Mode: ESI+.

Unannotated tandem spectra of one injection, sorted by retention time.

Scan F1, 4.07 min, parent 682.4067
133.087 27
163.076 27
177.112 19
199.131 22
200.136 25
215.126 30
351.214 19
353.231 47
367.178 20
369.187 22
381.191 15
391.197 16
679.390 100
680.398 85

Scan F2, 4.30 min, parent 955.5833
184.075 3
199.130 3
508.239 3
527.220 3
531.252 3
535.295 3
557.298 3
627.311 3
631.314 4
841.521 4
951.526 3
952.638 3
953.568 4
955.583 100

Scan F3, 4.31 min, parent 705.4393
125.091 3
127.073 3
184.070 5
227.123 3
321.171 2
381.189 2
383.235 3
389.199 3
605.349 5
702.414 3
703.336 3
703.384 7
703.441 2
705.437 100

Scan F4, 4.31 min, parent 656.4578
121.102 46
199.137 60
239.161 95
267.122 50
285.077 45
351.179 58
369.160 50
405.236 46
503.328 64
603.428 56
644.905 47
645.232 46
653.321 90
656.453 100

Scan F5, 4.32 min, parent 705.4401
87.043 2
187.116 2
215.127 2
351.206 2
465.253 2
593.368 2
685.365 2
688.904 2
702.327 2
702.417 3
703.379 8
703.438 3
703.895 2
705.439 100

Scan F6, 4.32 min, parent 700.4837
167.107 35
199.133 67
207.141 28
215.128 38
239.164 66
351.209 36
548.361 30
647.430 42
648.441 41
697.340 43
697.409 59
698.379 39
698.459 29
700.488 100

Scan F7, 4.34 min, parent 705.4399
95.048 4
111.080 5
179.098 3
301.103 4
335.218 4
347.156 3
351.209 4
353.241 4
375.208 4
379.216 4
395.246 3
650.341 4
703.366 9
705.438 100

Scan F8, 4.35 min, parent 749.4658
151.073 4
173.083 4
183.098 4
215.127 4
239.137 4
253.152 4
469.236 5
729.421 4
745.440 4
746.492 4
747.375 8
747.420 9
747.474 4
749.467 100

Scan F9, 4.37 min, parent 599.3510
97.100 8
143.108 7
155.108 7
157.089 8
183.101 8
199.132 12
245.138 9
581.327 10
596.341 60
596.846 22
597.268 14
597.320 30
597.840 9
599.349 100

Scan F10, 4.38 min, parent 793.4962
167.070 6
311.190 5
321.250 8
353.213 5
435.276 5
453.223 5
463.229 5
521.285 5
789.442 6
790.446 5
791.416 9
791.460 11
791.950 5
793.495 100

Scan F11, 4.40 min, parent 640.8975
123.078 31
133.088 28
143.108 32
181.049 26
189.047 26
199.134 100
215.126 57
245.069 28
466.214 26
627.343 31
637.360 42
638.407 44
639.300 70
639.341 83

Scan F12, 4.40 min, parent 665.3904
165.131 9
228.132 10
233.099 10
339.257 9
439.224 17
451.226 10
457.247 15
479.302 9
586.343 9
609.372 10
662.382 49
662.878 28
663.383 49
665.392 100

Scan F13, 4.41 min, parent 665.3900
133.084 10
149.098 9
155.105 8
177.109 9
199.131 9
239.158 9
321.238 15
435.237 8
636.393 10
662.374 25
662.884 21
663.314 12
663.387 37
665.390 100

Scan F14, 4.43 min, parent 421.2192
145.096 5
171.100 6
189.122 6
199.144 5
211.096 13
217.145 6
233.115 26
245.136 6
281.158 4
303.182 8
403.264 4
407.292 6
419.240 66
421.221 100

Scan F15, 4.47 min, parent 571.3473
99.045 9
123.082 11
125.095 13
133.087 7
163.111 9
171.096 7
187.129 7
245.146 10
381.161 9
415.236 8
553.308 9
553.345 8
569.263 47
571.346 100

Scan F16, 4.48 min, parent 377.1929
135.114 11
155.103 11
183.104 8
183.143 11
191.115 8
198.087 10
209.114 17
213.100 8
214.088 9
270.243 15
361.233 15
375.179 11
375.211 19
377.192 100

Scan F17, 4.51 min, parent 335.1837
91.049 4
106.065 4
133.069 4
167.078 4
183.156 4
185.080 4
189.099 6
199.146 4
209.115 6
271.202 5
316.118 5
317.207 5
333.203 6
335.183 100

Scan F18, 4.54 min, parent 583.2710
123.041 9
135.079 8
175.112 8
227.125 12
245.139 11
409.190 11
563.379 8
567.351 8
569.340 9
580.301 12
580.351 19
581.308 27
581.363 16
583.275 100

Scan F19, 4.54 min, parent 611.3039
125.057 9
139.074 11
153.091 9
183.144 7
215.126 14
227.127 9
239.165 9
243.157 8
337.234 13
343.146 8
608.338 11
609.277 16
609.348 27
611.303 100

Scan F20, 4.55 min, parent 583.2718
125.096 19
135.081 8
143.105 12
171.100 11
199.130 8
223.132 10
381.220 9
395.161 8
409.188 8
580.348 29
581.289 26
581.323 38
581.363 29
583.273 100

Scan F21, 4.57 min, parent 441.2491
85.069 15
93.067 15
99.042 21
145.099 18
209.108 17
227.124 42
269.136 15
295.218 15
421.271 16
423.273 24
425.254 16
429.229 15
439.228 37
441.245 100

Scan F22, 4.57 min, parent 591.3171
133.086 15
171.101 13
199.130 12
213.108 11
215.130 57
227.126 14
245.142 20
385.215 12
571.327 13
588.321 14
588.842 13
589.304 22
589.329 23
591.317 100

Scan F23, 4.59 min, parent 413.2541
95.086 11
123.113 11
125.099 12
127.110 10
151.117 11
171.106 15
189.114 12
227.128 17
251.167 12
316.170 12
379.253 11
393.264 18
411.228 17
413.254 100

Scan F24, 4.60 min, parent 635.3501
121.102 11
125.096 22
133.090 9
213.112 15
215.126 71
227.128 11
259.159 9
347.209 9
597.289 10
615.340 12
632.351 23
632.836 23
633.360 60
635.346 100

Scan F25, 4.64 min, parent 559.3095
125.092 50
171.105 29
227.126 42
355.207 37
373.223 31
399.201 44
413.214 65
447.276 30
541.301 100
542.308 34
543.280 27
557.258 37
557.316 47
557.367 52

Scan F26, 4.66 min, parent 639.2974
143.105 12
171.104 11
215.128 12
227.129 8
321.247 9
437.254 9
455.225 7
619.354 7
623.351 9
636.337 11
636.381 22
637.312 32
637.379 50
639.302 100

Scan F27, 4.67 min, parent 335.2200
101.052 5
133.056 6
159.118 7
171.140 7
223.103 5
240.836 5
242.247 10
279.230 5
293.197 8
317.171 6
317.212 6
333.174 14
333.204 12
335.216 100

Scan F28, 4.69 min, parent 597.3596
99.041 12
131.090 12
139.076 15
149.094 12
151.078 12
213.110 11
221.153 11
227.125 14
409.215 12
594.334 17
595.268 32
595.308 45
595.347 53
597.356 100

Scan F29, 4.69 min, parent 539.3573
125.095 31
143.104 18
155.105 18
184.071 57
227.128 32
245.137 19
333.210 18
518.326 100
519.324 50
521.339 31
536.280 17
536.331 58
537.275 45
537.334 81

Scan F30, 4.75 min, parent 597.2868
167.104 6
175.111 4
211.093 7
215.132 4
227.124 4
409.189 4
410.186 4
415.227 8
437.213 6
438.228 5
581.342 4
594.332 10
595.343 25
597.290 100

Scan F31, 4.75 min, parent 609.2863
143.106 3
209.079 5
227.127 6
369.192 4
421.183 9
423.195 4
435.193 7
436.203 5
606.327 7
606.397 6
607.299 7
607.340 15
607.386 4
609.288 100

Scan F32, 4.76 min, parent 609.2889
153.090 3
227.125 3
421.177 4
423.198 6
428.247 3
436.196 3
588.338 3
600.348 2
606.295 3
606.346 5
607.275 7
607.317 11
607.338 10
609.289 100

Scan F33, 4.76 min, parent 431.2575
85.064 6
127.072 6
133.063 100
134.069 14
135.081 6
217.102 7
277.157 7
297.132 26
411.304 7
412.290 6
413.249 7
429.231 10
429.281 11
431.255 58

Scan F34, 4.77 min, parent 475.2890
107.086 5
121.099 5
125.097 6
143.104 6
155.104 5
159.116 5
171.139 9
191.105 5
207.143 7
227.129 5
472.304 6
473.252 11
473.303 8
475.285 100

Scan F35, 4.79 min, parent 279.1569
81.073 6
95.083 8
99.080 6
127.109 6
139.077 6
168.103 7
183.092 5
192.090 6
215.072 10
216.195 7
221.110 6
225.042 7
236.169 8
279.157 100

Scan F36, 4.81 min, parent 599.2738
117.090 28
125.094 42
133.085 35
171.102 27
215.123 31
227.126 81
411.199 32
581.312 54
595.843 30
596.335 36
596.381 31
597.227 27
597.288 100
597.355 88

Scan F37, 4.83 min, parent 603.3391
171.102 29
171.139 36
199.136 28
209.119 25
213.110 27
227.126 94
228.129 33
415.227 54
567.324 25
568.317 33
585.337 31
587.339 28
601.331 100
603.336 35

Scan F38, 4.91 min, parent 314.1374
83.085 39
95.082 36
125.097 100
157.085 45
213.043 55
227.057 41
227.132 35
229.091 38
231.053 96
245.073 60
263.079 76
279.236 59
295.227 51
312.191 38

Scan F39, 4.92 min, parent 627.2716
171.097 10
177.113 9
209.075 9
227.124 17
437.213 10
439.165 11
453.178 14
479.989 11
623.309 15
624.029 45
624.304 100
625.041 21
625.318 46
627.263 11

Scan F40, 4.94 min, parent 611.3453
95.084 22
199.133 21
209.149 23
227.131 24
423.197 39
424.203 28
437.210 21
559.336 24
591.351 27
593.361 27
595.316 31
608.321 46
609.281 33
609.334 100

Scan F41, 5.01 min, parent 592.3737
213.112 48
215.124 42
227.127 100
228.130 36
245.134 40
387.240 85
401.216 35
409.215 56
415.233 38
539.333 35
557.329 61
589.329 64
589.368 63
590.350 70

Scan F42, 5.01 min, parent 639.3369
135.080 6
151.074 7
189.128 6
215.129 6
225.106 7
333.175 6
437.214 7
451.228 11
619.386 7
636.363 16
636.436 11
637.316 28
637.357 23
639.334 100

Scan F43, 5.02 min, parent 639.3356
131.084 8
133.105 8
167.029 8
227.126 18
239.162 8
289.105 8
291.147 9
451.230 17
522.313 8
636.321 13
636.382 21
637.324 37
637.424 17
639.333 100

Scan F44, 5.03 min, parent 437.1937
119.088 8
133.102 8
137.133 6
155.101 7
157.092 7
179.106 12
185.151 7
279.246 6
399.300 7
417.258 6
421.252 7
435.163 6
435.271 90
437.195 100

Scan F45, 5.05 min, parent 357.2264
85.100 20
89.021 10
97.102 20
125.095 29
137.095 13
155.111 11
182.084 11
185.123 13
227.125 18
229.080 12
252.112 11
293.213 11
355.280 13
357.232 100

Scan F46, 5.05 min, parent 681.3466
89.059 6
133.081 5
139.110 4
149.092 4
267.122 4
337.228 6
493.240 7
678.407 13
678.884 7
679.330 9
679.364 8
679.395 10
679.457 16
681.345 100

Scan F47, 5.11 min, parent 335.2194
150.044 5
163.082 6
189.093 5
193.088 5
216.106 5
227.149 6
245.068 7
247.108 5
273.176 5
305.169 5
316.218 5
317.209 9
333.158 6
335.221 100

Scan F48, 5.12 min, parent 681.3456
184.072 4
199.132 4
215.130 7
227.128 6
438.217 4
493.239 6
509.298 4
678.325 5
678.396 15
678.898 6
679.344 19
679.457 40
679.612 3
681.346 100

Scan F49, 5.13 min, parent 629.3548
171.103 20
199.132 21
227.129 58
299.148 26
369.228 51
387.242 37
441.244 35
469.244 49
611.344 71
612.340 22
626.325 100
627.331 34
627.365 40
629.356 32

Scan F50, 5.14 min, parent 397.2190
81.068 6
121.100 8
141.092 12
154.085 6
155.105 9
207.133 7
254.101 7
291.174 6
305.669 6
307.116 6
379.217 8
395.171 6
395.235 9
397.219 100

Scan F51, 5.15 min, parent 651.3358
213.113 7
215.127 16
223.132 10
227.126 7
271.160 7
279.230 8
288.179 7
335.222 10
631.374 12
648.346 11
648.405 11
648.848 7
649.335 40
651.337 100

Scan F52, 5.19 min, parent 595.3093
125.098 8
195.098 5
199.137 8
247.167 6
321.244 6
407.200 6
437.216 6
437.256 7
575.307 5
575.346 6
592.311 9
592.354 14
593.329 36
595.312 100

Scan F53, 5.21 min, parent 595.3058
121.101 5
125.097 7
133.092 5
167.105 6
171.101 8
211.092 4
227.130 7
309.167 4
407.204 9
408.205 4
423.235 5
592.312 5
593.329 19
595.308 100

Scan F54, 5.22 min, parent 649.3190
171.103 5
189.082 4
227.129 5
249.108 6
387.199 4
423.287 4
437.223 4
461.213 12
611.334 4
646.184 4
646.352 7
646.402 7
647.380 10
649.319 100

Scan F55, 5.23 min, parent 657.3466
125.095 21
171.100 15
227.127 100
397.221 38
415.232 42
451.230 17
469.244 73
470.244 25
621.326 23
639.343 40
654.357 21
655.299 18
655.351 31
655.424 15

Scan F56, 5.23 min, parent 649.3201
97.105 4
163.112 3
199.130 4
227.131 9
249.107 4
276.162 4
423.200 5
461.213 5
475.212 4
646.359 7
646.427 6
647.335 11
647.383 8
649.320 100

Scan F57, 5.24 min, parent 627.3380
171.100 21
213.113 37
227.128 80
228.130 20
383.209 32
401.217 41
415.231 26
439.232 57
453.244 23
609.328 80
610.337 28
624.027 71
624.352 23
625.320 100

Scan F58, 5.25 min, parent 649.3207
163.113 6
197.127 6
235.087 7
249.108 9
267.151 6
293.206 6
325.189 6
423.205 9
449.232 5
461.213 6
646.426 11
647.368 19
647.417 14
649.320 100

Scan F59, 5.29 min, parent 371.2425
93.071 6
123.127 6
125.095 12
126.042 6
127.109 11
145.111 6
171.102 9
189.119 14
199.099 6
245.066 6
256.092 7
369.217 9
369.268 7
371.245 100

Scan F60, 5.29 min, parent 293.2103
93.068 8
97.065 7
117.060 7
134.106 6
149.095 6
167.107 7
179.109 9
184.088 13
211.101 7
224.126 6
273.194 7
274.078 6
275.194 8
293.208 100

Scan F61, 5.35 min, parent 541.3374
93.068 26
125.095 58
137.094 23
155.112 28
171.098 27
227.125 81
245.142 22
353.235 49
369.227 52
370.231 29
399.236 100
523.328 44
539.293 37
541.331 85

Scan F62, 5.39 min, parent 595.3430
111.080 6
133.099 6
143.102 5
177.160 5
183.103 5
275.125 9
293.212 6
337.275 14
375.180 7
409.215 8
592.346 11
592.401 7
593.326 33
595.344 100

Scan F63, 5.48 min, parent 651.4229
89.061 18
109.102 15
177.116 15
184.072 13
191.107 30
193.123 22
315.190 15
337.243 21
491.309 30
648.389 22
648.442 21
649.357 53
649.410 47
651.428 100

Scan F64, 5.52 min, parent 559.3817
109.099 4
127.106 4
169.122 4
171.105 4
189.111 6
227.128 8
245.141 6
333.161 4
523.361 7
538.343 4
556.352 6
557.309 11
557.363 26
559.381 100

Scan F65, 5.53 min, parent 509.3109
107.082 8
125.058 7
125.096 7
133.098 7
153.129 9
165.091 10
167.111 10
383.182 8
426.283 7
457.353 10
494.313 6
506.444 6
507.296 27
509.310 100

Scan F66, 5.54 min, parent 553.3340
165.092 8
177.115 8
207.143 7
227.127 11
245.136 10
325.279 8
383.234 8
390.197 9
479.272 11
535.332 11
550.374 9
551.278 13
551.322 39
553.335 100

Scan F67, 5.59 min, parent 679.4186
133.085 6
184.071 5
227.128 4
439.277 5
484.318 3
491.308 6
492.320 5
658.411 4
659.425 6
660.419 3
676.377 9
677.355 33
677.897 3
679.420 100

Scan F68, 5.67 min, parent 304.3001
81.069 5
85.100 6
91.053 47
109.103 6
110.882 5
151.166 7
203.182 12
212.235 39
221.188 10
224.135 5
239.201 5
241.187 5
267.229 8
304.301 100

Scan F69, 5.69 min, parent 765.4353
199.132 11
215.127 11
227.141 6
335.225 7
399.239 6
577.329 14
660.376 7
731.442 6
749.427 8
762.432 13
762.486 11
762.965 8
763.426 34
765.439 100

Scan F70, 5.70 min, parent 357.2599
82.071 9
97.104 9
145.100 7
161.101 7
198.101 7
210.110 6
211.131 6
225.124 7
231.129 8
265.007 6
307.166 7
350.198 7
355.287 7
357.262 100

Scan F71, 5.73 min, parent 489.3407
109.100 5
125.094 4
227.130 8
321.207 5
365.158 7
383.156 9
401.168 8
402.164 8
419.178 10
424.189 5
486.292 6
487.281 9
487.340 9
489.340 100

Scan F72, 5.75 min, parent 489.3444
123.117 9
127.071 10
133.088 7
171.101 10
351.228 10
383.150 13
401.168 8
407.334 7
469.305 15
469.332 11
486.314 7
487.271 9
487.340 13
489.341 100

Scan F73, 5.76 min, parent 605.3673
89.059 21
97.099 11
227.134 26
307.260 20
338.266 25
397.224 14
585.326 11
585.363 11
602.366 37
602.871 12
603.318 27
603.392 47
603.857 16
605.370 100

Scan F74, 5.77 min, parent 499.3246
81.070 21
107.085 17
151.111 20
166.095 15
167.107 16
245.225 29
261.212 15
307.188 15
307.262 17
496.339 25
497.276 20
497.313 31
497.348 25
499.323 100

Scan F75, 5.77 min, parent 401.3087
97.103 6
107.084 7
119.085 7
125.057 10
131.085 8
133.101 11
145.100 12
171.113 7
365.284 12
383.286 14
398.851 9
399.242 7
399.294 10
401.303 100

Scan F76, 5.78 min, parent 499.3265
81.072 32
83.086 21
119.086 17
133.101 17
227.126 29
245.136 21
263.236 17
305.259 15
315.202 16
337.276 19
481.319 18
496.342 18
497.324 22
499.327 100

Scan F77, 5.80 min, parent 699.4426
89.057 5
101.061 5
171.119 5
209.152 5
227.130 5
397.217 7
527.315 5
678.432 6
681.438 8
696.350 5
696.409 16
697.416 32
697.909 8
699.442 100

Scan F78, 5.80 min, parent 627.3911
201.134 17
227.130 25
247.137 14
263.238 20
307.262 44
308.266 15
439.267 15
624.033 95
624.382 42
625.037 32
625.341 36
625.371 33
625.447 26
627.393 100

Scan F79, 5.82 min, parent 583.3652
153.090 15
179.178 11
199.137 16
227.126 22
263.238 12
307.261 40
308.266 15
313.179 15
563.329 10
580.345 37
580.847 10
581.350 45
581.854 14
583.371 100

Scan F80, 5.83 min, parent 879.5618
149.096 4
163.118 4
307.260 8
716.395 3
781.524 10
782.537 6
875.526 8
875.589 4
876.529 7
877.017 5
877.466 12
877.534 12
877.976 4
879.566 100

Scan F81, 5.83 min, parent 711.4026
125.061 17
125.095 26
163.108 18
171.100 39
184.072 17
213.124 15
227.127 32
367.290 16
549.331 22
707.386 23
708.368 44
708.422 39
709.409 45
711.412 100

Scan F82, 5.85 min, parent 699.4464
107.084 11
133.088 14
155.089 13
163.117 12
229.147 19
275.203 13
291.200 14
511.323 14
605.427 42
679.407 22
681.456 11
696.398 31
697.428 100
697.921 15

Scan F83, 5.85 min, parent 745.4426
153.091 34
169.096 31
171.102 30
183.100 35
207.137 37
227.124 46
343.178 37
415.231 58
433.218 33
483.371 37
557.332 34
649.450 45
742.464 59
743.447 100

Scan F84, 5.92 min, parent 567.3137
89.059 6
107.088 6
141.089 6
194.098 6
195.064 6
211.092 11
323.255 8
379.209 12
395.267 6
531.328 6
564.367 7
565.299 44
565.336 38
567.317 100

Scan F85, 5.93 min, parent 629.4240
145.105 3
307.267 3
335.213 4
337.238 3
371.250 3
415.231 4
611.393 3
612.388 3
626.323 3
626.382 24
626.876 11
627.395 15
627.878 3
629.427 100

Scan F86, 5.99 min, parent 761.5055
81.067 5
127.074 6
153.092 6
184.073 8
199.135 6
227.129 7
323.253 6
439.340 5
757.478 15
758.441 6
758.939 9
759.401 10
759.456 15
761.504 100

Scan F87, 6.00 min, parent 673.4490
133.083 5
165.091 4
215.123 5
223.145 5
307.264 8
449.309 5
467.313 8
485.331 8
669.412 5
670.421 9
670.899 5
671.410 13
671.899 5
673.451 100

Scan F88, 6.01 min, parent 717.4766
99.045 3
125.091 4
137.131 4
199.131 3
227.131 6
307.261 5
373.214 4
383.199 5
679.486 3
700.428 4
714.439 8
715.409 12
715.454 10
717.474 100

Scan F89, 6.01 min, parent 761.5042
128.064 6
171.098 7
215.128 10
229.152 5
277.093 5
333.210 5
499.363 8
741.477 6
757.469 8
758.463 12
758.907 6
759.435 16
759.527 6
761.501 100

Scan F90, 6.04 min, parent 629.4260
119.089 4
137.130 5
161.097 4
171.107 3
227.131 4
242.283 4
307.264 6
441.300 5
609.379 4
625.411 3
626.394 11
626.855 6
627.385 8
629.425 100

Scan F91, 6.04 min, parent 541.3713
125.099 2
177.105 1
285.155 1
307.266 4
311.224 1
409.100 1
523.321 2
523.352 2
524.330 1
525.357 1
538.308 3
538.385 1
539.350 12
541.371 100
